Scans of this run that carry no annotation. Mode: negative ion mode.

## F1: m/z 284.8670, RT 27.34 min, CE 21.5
Intense: 112.9842	252.8769
Moderate: 158.8894	223.0277	239.0597
Faint: 284.8648

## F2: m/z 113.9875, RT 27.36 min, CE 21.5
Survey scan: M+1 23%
Intense: 68.9942	69.9975	113.9874
Moderate: 59.0488
Faint: 57.0331	97.9301

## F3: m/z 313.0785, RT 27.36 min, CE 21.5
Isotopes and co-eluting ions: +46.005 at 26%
Intense: 91.0206
Moderate: 75.0071	297.0470

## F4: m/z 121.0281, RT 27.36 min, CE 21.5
Intense: 70.3823	121.0281
Faint: 50.1398	55.4056	70.3782	89.4546	94.0281

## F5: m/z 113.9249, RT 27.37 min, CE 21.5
Intense: 68.9942	69.9975	113.9249
Faint: 59.0486	61.0312	88.0689	97.9298

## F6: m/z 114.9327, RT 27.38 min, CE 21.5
Intense: 68.9942	99.9244	114.9326
Moderate: 97.9299

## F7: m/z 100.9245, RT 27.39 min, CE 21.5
Intense: 100.9245
Faint: 77.1017

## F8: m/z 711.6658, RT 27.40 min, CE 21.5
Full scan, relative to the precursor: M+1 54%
Intense: 711.6653
Moderate: 79.0758
Faint: 132.1506	144.1702	276.0868	341.7621	479.2694	521.6031	555.0501	664.1896	667.6816

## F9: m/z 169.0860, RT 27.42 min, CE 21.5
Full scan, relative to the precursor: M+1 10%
Intense: 70.9591	125.0957	169.0859
Moderate: 70.9627	71.0486	97.0644	126.0992
Faint: 55.0669	125.0589

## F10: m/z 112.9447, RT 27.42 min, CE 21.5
Intense: 68.9942
Faint: 59.0487

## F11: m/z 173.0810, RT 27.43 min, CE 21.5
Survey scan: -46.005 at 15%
Intense: 71.0806	111.0801	173.0809
Moderate: 59.0122	61.9868	71.0765	84.8989	100.9441	112.9842	129.8780

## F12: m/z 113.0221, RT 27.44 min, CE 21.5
Intense: 68.9942
Faint: 59.0487

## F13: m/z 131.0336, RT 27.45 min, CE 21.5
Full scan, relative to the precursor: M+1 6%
Intense: 87.0436	99.9244	113.9248	131.0338

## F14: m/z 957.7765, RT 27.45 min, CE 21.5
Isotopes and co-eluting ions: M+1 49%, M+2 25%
Intense: 114.8505	151.8257	186.8214	199.1794	503.3657	555.4951	719.8224	799.0838

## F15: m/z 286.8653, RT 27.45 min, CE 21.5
Intense: 70.4901	254.8752
Moderate: 70.4945	86.1868	112.9842	160.8875
Faint: 60.6981

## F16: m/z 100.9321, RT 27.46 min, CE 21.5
Intense: 100.9320
Faint: 56.8906	71.9565	83.8777

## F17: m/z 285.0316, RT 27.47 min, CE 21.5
Intense: 112.9842	252.8767
Moderate: 70.8838	158.8896
Faint: 56.0277	89.0914	104.0182	209.2193	223.0284	223.9950	239.0593	267.9016

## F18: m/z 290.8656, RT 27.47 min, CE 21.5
Intense: 258.8755
Moderate: 164.8883
Faint: 112.9842	142.8299	156.0863	210.8846	258.8472	290.8650

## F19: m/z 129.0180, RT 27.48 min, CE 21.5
Intense: 61.9868	85.0282	101.0233	129.0182

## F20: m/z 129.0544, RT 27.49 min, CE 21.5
Intense: 61.9868	73.9431	85.0278	129.0545

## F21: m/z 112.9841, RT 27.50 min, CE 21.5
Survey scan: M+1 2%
Intense: 68.9942
Moderate: 112.9841
Faint: 59.0487

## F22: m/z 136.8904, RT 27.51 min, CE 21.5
Intense: 136.8903
Moderate: 93.0330	93.0440
Faint: 72.9212	90.8921	109.9380

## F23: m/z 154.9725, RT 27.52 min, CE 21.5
Intense: 60.9856	112.9842
Moderate: 58.9899	68.9942
Faint: 101.0367	111.0437	111.0798	154.9727

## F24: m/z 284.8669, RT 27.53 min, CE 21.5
Intense: 112.9841	252.8768
Moderate: 71.0453	158.8895
Faint: 71.0494	173.1575	284.8666

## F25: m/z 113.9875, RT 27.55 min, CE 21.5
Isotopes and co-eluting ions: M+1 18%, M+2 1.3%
Intense: 68.9942	69.9975	113.9876
Faint: 57.0331

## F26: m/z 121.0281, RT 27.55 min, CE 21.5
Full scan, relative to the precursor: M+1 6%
Intense: 121.0282
Moderate: 70.9383	70.9424
Faint: 66.0374	96.9641	102.8995

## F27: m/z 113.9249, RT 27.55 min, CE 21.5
Intense: 68.9942	69.9976	113.9248
Faint: 50.0015	55.0741	57.0329	59.0487

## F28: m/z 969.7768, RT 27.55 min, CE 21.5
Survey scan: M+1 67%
Intense: 70.0182	70.0226
Moderate: 78.9765	288.3228	436.3184	706.1600	746.0381	750.9086	928.3835

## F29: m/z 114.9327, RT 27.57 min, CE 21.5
Intense: 68.9942	99.9242	114.9326
Moderate: 69.9975
Faint: 75.9059

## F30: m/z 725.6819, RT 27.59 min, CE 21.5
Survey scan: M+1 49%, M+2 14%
Intense: 725.6815
Faint: 441.0247	635.5867	681.6923

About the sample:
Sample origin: Solanum lycopersicum
Mass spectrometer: Thermo Q Exactive Plus Orbitrap
Study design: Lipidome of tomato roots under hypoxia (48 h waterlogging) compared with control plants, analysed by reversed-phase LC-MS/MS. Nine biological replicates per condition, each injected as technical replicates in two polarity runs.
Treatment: control (no waterlogging)
Method: C30 reversed phase, negative mode
Material: roots
Extract: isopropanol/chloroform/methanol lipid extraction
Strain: Moneymaker
Dataset: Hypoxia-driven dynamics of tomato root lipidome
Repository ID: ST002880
